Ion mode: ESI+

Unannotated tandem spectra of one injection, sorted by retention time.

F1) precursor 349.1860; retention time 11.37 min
big peaks (20-100%) at m/z 349.1868.
mid-size peaks (5-20%) at m/z 164.1455 232.0585 240.0665 242.0533 292.1631 293.1471 332.2299.

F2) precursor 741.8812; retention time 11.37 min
big peaks (20-100%) at m/z 158.9700 216.9305 226.9550 228.0318 333.9529 336.9344 362.9240 382.3051 401.9453 402.9526 413.2757 430.9202 469.9476 472.9093 540.8986 566.8723 569.8947 607.9180 666.8388 738.7766.
mid-size peaks (5-20%) at m/z 474.9239 537.9080.

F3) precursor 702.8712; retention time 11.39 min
big peaks (20-100%) at m/z 158.9646 226.9541 362.9311.
mid-size peaks (5-20%) at m/z 227.9580 294.9460 430.9196.
small peaks (0-5%) at m/z 90.9835 159.0479 181.0866 216.9188 228.9582 237.0081 237.1001 273.2166 330.2594 431.9199 471.2359 475.3013 498.9220 511.5726 530.5062 587.0013.

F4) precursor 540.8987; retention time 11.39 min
big peaks (20-100%) at m/z 129.9877 132.9882 135.0048 200.9554 226.9544 270.9811.
mid-size peaks (5-20%) at m/z 107.9622 130.9954 134.0183 158.9676 201.0547 201.9615 202.9612 203.0009 243.9520 254.2880 265.9673 282.3178 286.7187 407.1329 537.4042 539.2883.

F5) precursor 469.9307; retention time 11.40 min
big peaks (20-100%) at m/z 121.0608 129.9874 197.9765 200.9544 263.0882 265.9692 267.0541.
mid-size peaks (5-20%) at m/z 116.0553 123.0396 151.1201 158.9626 173.1152 199.9584 226.9542 260.0369 263.1592 319.9040 334.8577 350.0748 390.8509 395.2027 457.1678.

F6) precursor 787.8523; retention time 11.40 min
big peaks (20-100%) at m/z 122.1003 174.9488 175.9600 200.9570 201.9587 226.9554 240.9832 242.9273 243.9478 265.9687 268.9340 294.9412 328.1903 331.1135 362.9284 378.9220 379.1635 379.9218 447.9103 448.9583 463.2088 645.8080.

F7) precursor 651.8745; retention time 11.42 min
big peaks (20-100%) at m/z 106.9562 135.0040 200.9546 226.9544 244.9254 258.2876 270.9872 282.3249 308.9959 310.9368 314.0259 360.8773 362.9130 471.2186 522.6284 586.3650 594.9017 632.6752.
mid-size peaks (5-20%) at m/z 221.1158 313.9035 336.9354 448.9414.

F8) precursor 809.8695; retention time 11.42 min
big peaks (20-100%) at m/z 150.1296.
mid-size peaks (5-20%) at m/z 144.9362 151.1350 226.9533 265.9675 268.9699 270.9820 294.9352 336.9326 362.9175 401.9394 402.9435 404.9156 404.9433 430.9191 472.9149 498.8953 602.7962 676.5200 807.7292.
small peaks (0-5%) at m/z 135.0988 743.4829.

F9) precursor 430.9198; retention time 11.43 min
big peaks (20-100%) at m/z 158.9660 226.9537.
mid-size peaks (5-20%) at m/z 90.9757 159.9686 160.9738 199.9894 247.9157 248.1472 255.1276 271.1186 292.1223 298.9236 311.3038 312.3143 343.1425 349.1966 388.1682 390.1430 415.2646 428.3068 429.1680 429.3108.

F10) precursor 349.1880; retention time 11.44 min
big peaks (20-100%) at m/z 150.1304 193.0815 240.0634 252.1325 262.1206 291.1503 293.2084 333.1446 347.2728 349.1878.

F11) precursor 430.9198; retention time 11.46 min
big peaks (20-100%) at m/z 158.9659 226.9526.
mid-size peaks (5-20%) at m/z 90.9795 150.1284 155.0748 159.9678 162.9442 187.0728 228.9614 311.3008 312.2967 315.1908 345.2804 389.1962 428.3049 429.2628 429.3271 429.3742.
small peaks (0-5%) at m/z 228.0048 295.0823 299.1232.

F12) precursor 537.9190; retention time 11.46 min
big peaks (20-100%) at m/z 129.9898 197.0815 197.9769 200.9547 226.9563 239.9586 265.9691 420.2557.
mid-size peaks (5-20%) at m/z 149.0939 158.9688 216.9247 240.2731 243.2500 254.2923 277.0988 308.9155 310.9230 315.9651 327.1420 333.1156 535.3147 536.1317.

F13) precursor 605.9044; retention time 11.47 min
big peaks (20-100%) at m/z 158.9647 200.9545 226.9546 265.9667 336.9313.
mid-size peaks (5-20%) at m/z 106.9536 171.0475 197.9793 215.1257 264.9258 268.9634 288.8896 295.1814 301.2197 327.2286 394.8902 398.8760 437.1704 473.3335 509.0908 517.3777 603.4036.

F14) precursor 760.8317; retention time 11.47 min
big peaks (20-100%) at m/z 145.9635 158.9651 226.9552 354.9023 430.9196.
mid-size peaks (5-20%) at m/z 129.9873 217.9224 228.9614 265.9657 284.9623 336.9360 352.8997 353.9019 362.9321 378.9388 379.2991 381.2085 420.8819 422.8778 422.9527 443.9417 757.4891.

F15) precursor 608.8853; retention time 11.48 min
big peaks (20-100%) at m/z 200.9543 226.9560.
mid-size peaks (5-20%) at m/z 86.0051 129.9922 131.9962 135.0016 158.9659 201.9599 242.9242 265.9637 268.9307 269.0740 269.9761 282.9636 323.2266 325.2205 336.9382 363.9271 372.1663 482.5398 557.2191 606.9120.

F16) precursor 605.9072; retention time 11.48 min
big peaks (20-100%) at m/z 129.9898 158.9672 175.1452 197.9811 200.9554 226.9518 226.9859 265.1031 265.9670 269.0221 282.3181 327.0124 336.9289 457.1380 520.5604 538.5906 546.3779.
mid-size peaks (5-20%) at m/z 191.1066 273.1870 399.3002 538.8262 556.8267.

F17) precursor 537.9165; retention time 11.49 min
big peaks (20-100%) at m/z 129.9886 158.9636 175.9547 193.0400 197.9793 200.9548 226.9539 265.9623 282.3175 298.9219 306.9388 361.2895 476.4127 503.8953 535.3670.
mid-size peaks (5-20%) at m/z 134.9993 175.0399 196.0435 231.1075 254.2923 270.9744 339.1212.

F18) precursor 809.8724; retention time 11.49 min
big peaks (20-100%) at m/z 135.1057 150.1295.
mid-size peaks (5-20%) at m/z 135.0109 147.0017 151.1325 158.9691 160.9749 226.9556 227.9507 265.9669 267.1192 270.9875 294.9396 336.9364 362.9355 400.9164 401.9398 472.9044 566.8913 642.8224 683.5314 740.6097.

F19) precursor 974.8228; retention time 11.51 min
big peaks (20-100%) at m/z 226.9552 242.9242 295.9547 362.9345 429.0526 430.9162 498.9080 566.8935 634.8844 703.8582 785.2910 837.4856 888.1797.
mid-size peaks (5-20%) at m/z 150.1333 158.9640 311.1547 369.3574 568.9073 693.8463 696.8796 769.6149 770.8502.

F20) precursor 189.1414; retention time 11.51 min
big peaks (20-100%) at m/z 134.0970 149.1205 150.1270.
mid-size peaks (5-20%) at m/z 93.0695 117.0544 133.0754 135.1080 145.0800 148.1186 151.8427 159.0931 160.1116 161.1152 172.1111 173.1204 174.1313.
small peaks (0-5%) at m/z 107.0748 171.0839.

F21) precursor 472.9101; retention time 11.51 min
big peaks (20-100%) at m/z 132.9836 135.0018 158.9661 198.9971 199.0392 200.9564 202.9923 221.9808 226.9532 293.1130 404.2267 408.2339 471.3216.
mid-size peaks (5-20%) at m/z 128.1446 129.9898 176.9540 184.8933 237.1062 270.9777 369.2847 402.8474 416.2710.

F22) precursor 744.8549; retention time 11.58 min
big peaks (20-100%) at m/z 158.9618 184.0797 226.9582 268.9634 270.9852 283.9788 336.9339 362.9363 401.9457 404.9175 407.9565 470.9378 471.9447 472.9039 473.9139 474.9500 498.9175 540.8948 542.9363 608.8787 676.8617 683.5002.

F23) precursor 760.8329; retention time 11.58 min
big peaks (20-100%) at m/z 158.9618 197.9765 218.9372 226.9530 255.9325 352.9019 355.0485 362.9250 362.9402 362.9523 404.9291 420.8931 422.8940 430.9248 446.8944 466.8524 488.8854 489.8719 538.9278 557.8935 558.8492 609.8873.

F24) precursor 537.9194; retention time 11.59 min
big peaks (20-100%) at m/z 129.9893 132.9882 151.1274 158.9649 197.9773 200.9554 226.9557 265.9695 266.9956 279.1666 301.2335 336.9258 370.2530 399.8691 402.8434 493.5532 535.3076.
mid-size peaks (5-20%) at m/z 246.9108 319.1854 330.8963 370.8851 524.9285.

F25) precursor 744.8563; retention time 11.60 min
big peaks (20-100%) at m/z 226.9573 239.9586 270.9771 294.9489 333.9442 336.9346 362.9316 380.2493 401.9372 401.9836 402.9374 404.9175 414.2635 422.8831 469.9258 470.9335 471.9317 472.9082 474.9418 540.9005 542.9278 641.8389.

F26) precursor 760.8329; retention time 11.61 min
big peaks (20-100%) at m/z 158.9726 226.9539 257.0768 283.0272 293.2152 294.9423 336.9246 352.9073 364.9225 420.8953 430.9105 469.9882 470.9378 489.8903 490.8766 503.8908 540.8839 556.8652 623.5477 625.8657 654.1799 715.3251.

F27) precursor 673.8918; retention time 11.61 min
big peaks (20-100%) at m/z 135.0018 150.1309 151.1348 158.9664 197.9709 200.9557 201.9649 221.9867 226.9542 251.0150 265.9671 268.9601 307.0225 336.9372 339.1102 369.8969 467.2663 472.9093 500.3410 571.2828 572.5107 647.1033.

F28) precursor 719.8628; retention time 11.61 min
big peaks (20-100%) at m/z 120.9885 158.9674 159.0379 200.9567 216.9422 226.9547 239.9709 242.9293 243.9432 270.9842 310.9371 311.2425 311.9255 312.0330 336.9258 378.9200 379.9298 430.9137 447.9208 502.8995 539.9678 632.3649.

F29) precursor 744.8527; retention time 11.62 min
big peaks (20-100%) at m/z 193.2005 226.9558 307.1028 311.9310 336.9307 362.9284 401.9412 402.9433 404.9177 413.2636 430.9171 443.9338 472.9089 473.8981 474.9479 475.9437 540.8937 605.9127 628.8466 634.8546 643.3220 675.5472.

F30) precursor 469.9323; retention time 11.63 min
big peaks (20-100%) at m/z 129.9881 132.9629 134.0206 148.0047 150.1284 158.9662 198.9689 200.9599 201.0067 226.9452 259.1166 265.9658 283.1176 290.8821 380.8977 395.0801 427.9897 467.7215 468.3027.
mid-size peaks (5-20%) at m/z 277.9675.

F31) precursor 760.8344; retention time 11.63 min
big peaks (20-100%) at m/z 107.9663 158.9665 200.9522 216.9247 217.9283 218.9206 226.9561 265.9713 294.9385 298.9236 336.9286 352.8970 355.9716 362.9286 418.8778 420.8828 422.8918 430.9208 468.8671 558.2625 602.4053 693.1702.

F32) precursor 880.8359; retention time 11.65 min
big peaks (20-100%) at m/z 150.1284 200.9587 217.1123 226.9556 243.9333 325.1472 430.9096 442.9484 472.9049 498.8989 540.8902 605.9214 608.8915 610.8461 656.3857 676.8806 704.8670 741.9318 744.8749 792.7988 809.8970 851.9093.

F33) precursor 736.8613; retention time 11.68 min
big peaks (20-100%) at m/z 129.9941 132.9950 158.9701 187.1326 226.9547 251.1001 294.9415 354.8985 357.1591 362.9295 364.9301 375.9615 381.2435 381.3063 430.9361 476.8881 498.9175 556.8480 566.9069 567.9058 572.8536 734.5561.

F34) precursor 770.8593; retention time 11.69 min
big peaks (20-100%) at m/z 158.9668 226.9545 294.9445 362.9292 430.9174.
mid-size peaks (5-20%) at m/z 201.0406 216.9276 270.9790 277.2148 292.0203 336.9477 413.2740 422.8750 430.9649 431.9211 498.9180 537.9442 634.8847 709.5479.
small peaks (0-5%) at m/z 200.9587 432.9239 767.7278.

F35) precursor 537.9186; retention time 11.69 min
big peaks (20-100%) at m/z 129.9904 197.9737 200.9529 221.9660 226.9544 237.1123 237.9773 240.2824 265.9611 283.3487 300.9261 310.9195 330.8854.
mid-size peaks (5-20%) at m/z 90.9752 150.1284 158.9662 262.8977 305.1215 339.2898 365.2001 401.0878 420.8802.

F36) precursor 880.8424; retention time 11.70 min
big peaks (20-100%) at m/z 85.9977 158.9734 184.0797 200.9524 226.9534 268.9731 336.9290 353.9955 362.9206 401.9417 402.9593 404.9199 430.9231 469.9285 472.9034 494.9026 498.9145 537.9048 540.8946 542.9240 732.7988 763.4602.

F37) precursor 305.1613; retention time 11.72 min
big peaks (20-100%) at m/z 212.2357 305.1616.
mid-size peaks (5-20%) at m/z 213.2267 248.2385.
small peaks (0-5%) at m/z 297.1508.

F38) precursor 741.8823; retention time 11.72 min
big peaks (20-100%) at m/z 146.9872 158.9653 176.0683 184.0743 200.9539 216.9217 226.9523 265.9691 266.9858 268.9678 270.9744 273.0751 299.2024 333.9605 336.9330 356.9110 362.9369 401.9397 404.9178 430.9043 472.9159 609.0176.

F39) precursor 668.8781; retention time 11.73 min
big peaks (20-100%) at m/z 158.9629 200.9513 226.9543 265.9592 294.9421 599.4148.
mid-size peaks (5-20%) at m/z 135.0016 200.9682 242.9428 243.9520 258.9629 262.8945 264.2807 311.2951 313.0287 333.9552 353.1087 362.9323 430.9070 607.4127 666.4482 666.6744.

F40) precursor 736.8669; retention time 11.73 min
big peaks (20-100%) at m/z 158.9641 226.9553.
mid-size peaks (5-20%) at m/z 144.9410 184.0743 218.9283 228.9614 231.0712 264.9314 270.9810 289.1536 294.9284 369.1968 375.9538 398.1239 406.8879 411.2553 430.9238 465.2180 498.9024 595.8535 603.8276 642.8123.

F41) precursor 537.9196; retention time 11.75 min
big peaks (20-100%) at m/z 132.9882 197.9782 200.9523 226.9523 265.9648 506.8615.
mid-size peaks (5-20%) at m/z 90.9771 129.9904 139.0364 158.9646 185.1207 193.0815 227.9579 282.3140 293.1777 325.1903 376.9230 378.8574 403.1950 498.2776 535.3311 536.2975.

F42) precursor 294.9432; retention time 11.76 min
big peaks (20-100%) at m/z 90.9790 135.9955 158.9633 158.9877 224.1238 237.1399 278.1600.

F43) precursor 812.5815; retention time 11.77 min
big peaks (20-100%) at m/z 150.1299 226.9534.
mid-size peaks (5-20%) at m/z 132.9950 134.0990 151.1342 158.9658 200.9547 237.1093 265.9658 270.9768 294.9466 296.9415 336.9341 362.9301 404.9150 430.9172 447.9005 469.9240 473.9182 498.9397 510.8886 540.9163.

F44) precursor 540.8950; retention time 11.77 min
big peaks (20-100%) at m/z 129.9891 135.0014 200.9564 201.9530 226.9545 323.9247.
mid-size peaks (5-20%) at m/z 150.1333 157.1236 158.9681 162.9446 175.0346 197.9765 202.9550 202.9867 231.0803 235.1367 254.2891 255.2802 280.9084 325.0683 371.1573 539.3113.

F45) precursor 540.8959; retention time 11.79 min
big peaks (20-100%) at m/z 129.9915 135.0042 200.9523 226.9554 254.2839 270.9766.
mid-size peaks (5-20%) at m/z 130.9898 158.9615 159.1031 201.9587 202.9952 209.0856 227.9597 230.9330 231.0954 237.1246 268.9471 282.3192 286.3178 362.0654 366.9247 417.2380.

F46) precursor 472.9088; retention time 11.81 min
big peaks (20-100%) at m/z 129.9880 130.9921 135.0034 158.9662 174.1195 200.9542 226.9556 265.9690 269.9532 319.2352 349.1891 421.2926 471.3306.
mid-size peaks (5-20%) at m/z 135.1034 252.8851 262.9010 345.1251 471.3914.

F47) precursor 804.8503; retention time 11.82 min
big peaks (20-100%) at m/z 226.9543 362.9344 464.9280 532.8970 566.9014 666.8546.
mid-size peaks (5-20%) at m/z 136.1185 242.9366 267.8939 270.9744 294.9387 363.9423 378.8961 378.9232 430.9074 514.8954 537.9211 556.8950 563.2722 608.8851 642.8577 771.8415.

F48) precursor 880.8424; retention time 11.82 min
big peaks (20-100%) at m/z 129.9880 176.0683 200.9548 217.1123 218.9254 226.9528 227.9627 265.9655 336.9324 362.9332 391.2405 398.2232 401.9360 430.9163 472.9128 475.9611 497.1853 537.9236 540.8894 605.9050 668.8240 810.7184.

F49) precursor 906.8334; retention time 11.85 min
big peaks (20-100%) at m/z 226.9519 362.9294 430.9204 498.9090 566.8935.
mid-size peaks (5-20%) at m/z 129.9873 154.9756 158.9646 184.0824 267.0053 294.9435 299.1198 397.2270 431.9306 498.9664 567.2927 567.9200 568.8879 634.8907 673.9033 678.8825 688.2953.

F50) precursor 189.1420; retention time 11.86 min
big peaks (20-100%) at m/z 93.0695 134.0976 146.1198 148.1116 149.1227 150.1258 160.1091 174.1201.
mid-size peaks (5-20%) at m/z 135.1034 150.0090 151.8868 153.0147 159.0894 170.9512 187.1027.

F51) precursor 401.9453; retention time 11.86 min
big peaks (20-100%) at m/z 129.9883 150.1236 197.9765 283.2616.
mid-size peaks (5-20%) at m/z 139.0692 147.9951 284.1633 285.0833 355.3486 397.4373 399.3121 400.2234 400.2871.

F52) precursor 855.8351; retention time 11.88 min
big peaks (20-100%) at m/z 150.1382 158.9660 184.0727 216.9182 226.9522 242.9508 268.9684 281.9334 312.0119 340.9745 362.9321 378.9218 380.9055 395.1671 401.0240 430.9152 430.9592 431.9236 447.9083 498.9162 582.8706 787.8529.

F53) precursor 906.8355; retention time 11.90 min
big peaks (20-100%) at m/z 226.9545 362.9307 430.9171 498.9066 566.8908.
mid-size peaks (5-20%) at m/z 94.0802 150.1236 158.9660 211.9992 242.9242 243.0296 364.9339 418.0148 431.0253 431.9251 485.1182 500.9000 565.9487 634.8838 635.8880 723.3208 770.8689.

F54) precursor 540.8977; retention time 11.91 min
big peaks (20-100%) at m/z 90.9752 123.0418 129.9883 132.9606 135.0036 140.9626 156.1398 158.9676 161.0369 197.9765 200.9542 227.9567 255.1149 265.9577 303.1328 310.9616 347.1838.
mid-size peaks (5-20%) at m/z 132.9950 226.9518 270.9777 420.8597 538.5960.

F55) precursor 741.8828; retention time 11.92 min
big peaks (20-100%) at m/z 129.9873 158.9636 200.9547 226.9580 265.9697 298.8995 308.2687 317.0131 334.9873 336.9314 340.1408 353.0974 362.9325 365.1659 381.2995 383.3042 386.1711 401.9460 430.9163 472.9195 515.8713 515.9301.

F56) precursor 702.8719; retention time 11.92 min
big peaks (20-100%) at m/z 226.9550 362.9313.
mid-size peaks (5-20%) at m/z 158.9654 227.9574 294.9421 363.9342 430.9208 498.9163.
small peaks (0-5%) at m/z 163.0001 228.9614 270.9711 298.9236 364.9434 366.8960 394.7399 420.3414 438.1905 447.9047 490.8951 568.8642 592.8259 671.4205.

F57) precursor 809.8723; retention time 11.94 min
big peaks (20-100%) at m/z 150.1312 200.9572 226.9557 265.9649 336.9281 401.9395 430.9072 469.9369 472.9082 524.9103.
mid-size peaks (5-20%) at m/z 158.9614 207.9934 217.0830 242.9273 338.9417 406.9642 534.9204 558.8645 583.8617 633.7670 714.2130 742.9892.

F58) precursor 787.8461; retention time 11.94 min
big peaks (20-100%) at m/z 108.9508 158.9698 174.9556 186.9693 200.9573 226.9505 242.9263 243.9475 294.9387 311.9240 362.9295 430.9173 446.9132 447.9081 562.3279.
mid-size peaks (5-20%) at m/z 187.0404 227.9537 329.0417 448.9119 469.9191 516.8120 608.8801.

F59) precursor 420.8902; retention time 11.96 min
big peaks (20-100%) at m/z 107.0439 129.9850 132.9882 149.0171 150.9367 150.9807 152.1175 158.9684 216.9247 216.9657 217.1182 218.9195 226.9554 235.1398 240.9276 285.1068 298.9236 347.2209 353.2676 418.3892 419.1852 419.3178.

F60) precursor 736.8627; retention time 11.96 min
big peaks (20-100%) at m/z 158.9729 226.9557 294.9440 362.9308.
mid-size peaks (5-20%) at m/z 120.9929 174.9345 198.9747 211.0961 266.0144 270.9940 352.9142 367.1881 393.9008 398.8589 404.9232 430.9633 431.9306 455.3568 466.8568 470.3981 559.5469 601.4678.
